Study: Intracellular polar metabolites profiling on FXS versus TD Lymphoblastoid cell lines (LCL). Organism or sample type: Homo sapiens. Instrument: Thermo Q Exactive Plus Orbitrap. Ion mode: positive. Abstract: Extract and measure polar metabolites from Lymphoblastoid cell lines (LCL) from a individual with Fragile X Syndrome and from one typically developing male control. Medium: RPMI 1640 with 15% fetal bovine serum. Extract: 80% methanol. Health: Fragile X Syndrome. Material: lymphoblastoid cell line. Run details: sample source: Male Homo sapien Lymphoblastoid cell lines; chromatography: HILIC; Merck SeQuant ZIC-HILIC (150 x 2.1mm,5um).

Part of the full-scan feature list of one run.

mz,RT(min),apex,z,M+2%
180.904,12.68,2.9e4,-,-
150.112,12.68,2.8e4,-,-
828.255,12.70,4.8e4,-,-
75.094,12.70,2.6e4,-,-
218.186,12.70,2.6e4,-,-
251.164,12.70,2.4e4,-,-
143.107,12.70,2.0e4,-,-
201.159,12.70,2.0e4,-,-
104.111,12.73,4.4e4,-,-
186.912,12.73,2.8e4,-,-
322.965,12.73,2.7e4,-,-
222.149,12.73,2.3e4,-,-
238.180,12.73,2.3e4,-,-
229.235,12.73,2.2e4,-,-
245.136,12.75,4.6e4,-,-
140.143,12.75,3.3e4,-,-
290.269,12.75,3.1e4,-,-
171.157,12.75,2.8e4,-,-
92.071,12.75,2.6e4,-,-
120.081,12.75,2.5e4,-,-
216.123,12.75,2.5e4,-,-
121.076,12.75,2.4e4,-,-
172.146,12.78,3.6e4,-,-
210.149,12.78,3.3e4,-,-
187.108,12.78,2.4e4,-,-
260.997,12.78,2.2e4,-,-
91.030,12.80,2.8e4,-,-
621.443,12.80,2.8e4,-,-
379.915,12.80,2.1e4,-,-
201.972,12.82,9.5e4,-,-
212.084,12.82,3.9e4,-,-
165.102,12.82,3.3e4,-,-
190.122,12.82,2.4e4,-,-
192.102,12.82,2.1e4,-,-
130.154,12.85,7.0e4,-,-
212.087,12.85,3.9e4,-,-
241.179,12.85,3.3e4,-,-
208.133,12.85,3.1e4,-,-
113.060,12.87,3.4e4,-,-
112.095,12.87,2.8e4,-,-
225.148,12.87,2.6e4,-,-
206.190,12.87,2.4e4,-,-
111.081,12.90,3.6e4,-,-
171.142,12.90,3.0e4,-,-
126.103,12.90,3.0e4,-,-
155.081,12.90,2.9e4,-,-
239.932,12.92,2.5e4,-,-
212.106,12.95,4.2e4,-,-
285.200,12.97,4.2e4,-,-
302.196,12.97,2.7e4,-,-
182.190,12.97,2.3e4,-,-
157.988,12.97,2.0e4,-,-
110.097,13.00,2.2e4,-,-
389.345,13.00,2.1e4,-,-
225.185,13.02,2.9e4,-,-
176.116,13.04,1.6e5,-,-
130.166,13.04,2.9e4,-,-
246.243,13.04,2.8e4,-,-
175.130,13.04,2.8e4,-,-
154.134,13.04,2.6e4,-,-
183.078,13.04,2.5e4,-,-
112.040,13.04,2.4e4,-,-
138.128,13.04,2.3e4,-,-
166.098,13.07,3.2e4,-,-
223.154,13.07,2.5e4,-,-
197.101,13.09,1.5e5,-,-
386.206,13.09,9.7e4,-,-
124.044,13.09,3.8e4,-,-
237.081,13.09,3.4e4,-,-
223.180,13.09,2.5e4,-,-
114.111,13.09,2.4e4,-,-
437.345,13.12,3.3e4,-,-
709.647,13.12,3.0e4,-,-
225.148,13.12,2.8e4,-,-
219.109,13.14,1.1e5,-,-
130.098,13.14,7.7e4,-,-
175.127,13.14,7.2e4,-,-
203.175,13.14,5.0e4,-,-
238.115,13.14,4.8e4,-,-
286.958,13.14,3.0e4,-,-
827.920,13.14,2.8e4,-,-
254.175,13.14,2.5e4,-,-
383.217,13.14,2.3e4,-,-
183.149,13.14,2.2e4,-,-
148.112,13.14,2.1e4,-,-
158.092,13.17,7.1e4,-,-
219.083,13.17,5.8e4,-,-
175.125,13.17,5.6e4,-,-
221.074,13.17,3.8e4,-,-
176.143,13.17,3.5e4,-,-
236.149,13.17,3.0e4,-,-
133.097,13.17,2.4e4,-,-
165.091,13.17,2.2e4,-,-
223.954,13.19,8.5e4,-,-
828.088,13.19,5.2e4,-,-
130.050,13.19,2.8e4,-,-
180.904,13.24,2.4e4,-,-
119.040,13.24,2.3e4,-,-
217.950,13.26,4.7e4,-,-
212.084,13.26,4.4e4,-,-
204.226,13.26,3.2e4,-,-
137.065,13.26,2.5e4,-,-
167.082,13.26,2.3e4,-,-
215.223,13.29,4.0e4,-,-
123.092,13.29,2.8e4,-,-
142.052,13.29,2.6e4,-,-
110.097,13.31,3.1e4,-,-
147.055,13.31,2.3e4,-,-
190.159,13.34,2.5e4,-,-
709.934,13.36,7.3e4,-,-
223.169,13.36,2.4e4,-,-
133.076,13.36,2.3e4,-,-
221.017,13.38,3.6e4,-,-
220.925,13.38,3.3e4,-,-
104.111,13.38,3.1e4,-,-
130.166,13.38,2.8e4,-,-
182.154,13.38,2.4e4,-,-
127.112,13.41,3.1e4,-,-
244.190,13.41,3.1e4,-,-
220.206,13.41,2.5e4,-,-
166.097,13.41,2.4e4,-,-
169.097,13.41,2.3e4,-,-
261.131,13.41,2.2e4,-,-
136.950,13.43,2.2e4,-,-
297.242,13.46,3.2e4,-,-
111.044,13.46,2.5e4,-,-
828.255,13.48,3.4e4,-,-
73.085,13.48,3.1e4,-,-
137.065,13.48,2.8e4,-,-
95.050,13.48,2.5e4,-,-
828.087,13.51,4.4e4,-,-
187.108,13.51,3.4e4,-,-
204.123,13.51,3.2e4,-,-
213.148,13.51,3.1e4,-,-
285.181,13.51,2.6e4,-,-
131.165,13.53,4.6e4,-,-
152.100,13.53,3.0e4,-,-
150.112,13.53,2.8e4,-,-
389.345,13.53,2.8e4,-,-
131.082,13.53,2.7e4,-,-
189.135,13.56,5.0e4,-,-
94.045,13.56,4.2e4,-,-
173.128,13.56,3.9e4,-,-
383.217,13.56,3.1e4,-,-
236.164,13.56,2.8e4,-,-
288.253,13.56,2.7e4,-,-
112.095,13.56,2.5e4,-,-
358.233,13.58,3.5e4,-,-
171.138,13.58,3.2e4,-,-
120.064,13.58,3.0e4,-,-
152.082,13.58,2.9e4,-,-
228.123,13.58,2.5e4,-,-
186.185,13.58,2.4e4,-,-
130.050,13.60,2.6e4,-,-
140.143,13.60,2.4e4,-,-
157.028,13.60,2.3e4,-,-
117.091,13.60,2.1e4,-,-
225.148,13.63,2.6e4,-,-
199.041,13.63,2.5e4,-,-
205.004,13.65,3.1e4,-,-
236.149,13.65,2.8e4,-,-
165.091,13.65,2.7e4,-,-
252.144,13.65,2.7e4,-,-
245.136,13.68,5.6e4,-,-
289.162,13.68,4.3e4,-,-
88.048,13.68,2.6e4,-,-
229.235,13.68,2.3e4,-,-
130.154,13.70,8.2e4,-,-
155.081,13.70,3.9e4,-,-
140.118,13.70,3.4e4,-,-
188.092,13.70,3.3e4,-,-
140.071,13.70,3.1e4,-,-
186.912,13.70,2.9e4,-,-
124.052,13.70,2.9e4,-,-
621.444,13.70,2.9e4,-,-
290.269,13.70,2.8e4,-,-
202.167,13.70,2.7e4,-,-
220.925,13.70,2.4e4,-,-
324.216,13.73,4.0e4,-,-
246.170,13.73,2.9e4,-,-
123.092,13.73,2.4e4,-,-
160.133,13.75,2.6e4,-,-
256.190,13.75,2.5e4,-,-
190.122,13.75,2.1e4,-,-
710.219,13.77,5.0e4,-,-
210.149,13.80,3.8e4,-,-
389.345,13.80,2.9e4,-,-
223.180,13.80,2.6e4,-,-
251.164,13.80,2.5e4,-,-
130.154,13.82,7.9e4,-,-
136.950,13.82,3.5e4,-,-
165.102,13.82,2.8e4,-,-
198.128,13.82,2.2e4,-,-
236.164,13.85,3.5e4,-,-
92.071,13.85,3.2e4,-,-
241.179,13.85,3.0e4,-,-
198.017,13.85,2.7e4,-,-
74.095,13.87,5.5e4,-,-
88.073,13.87,3.3e4,-,-
104.104,13.87,3.2e4,-,-
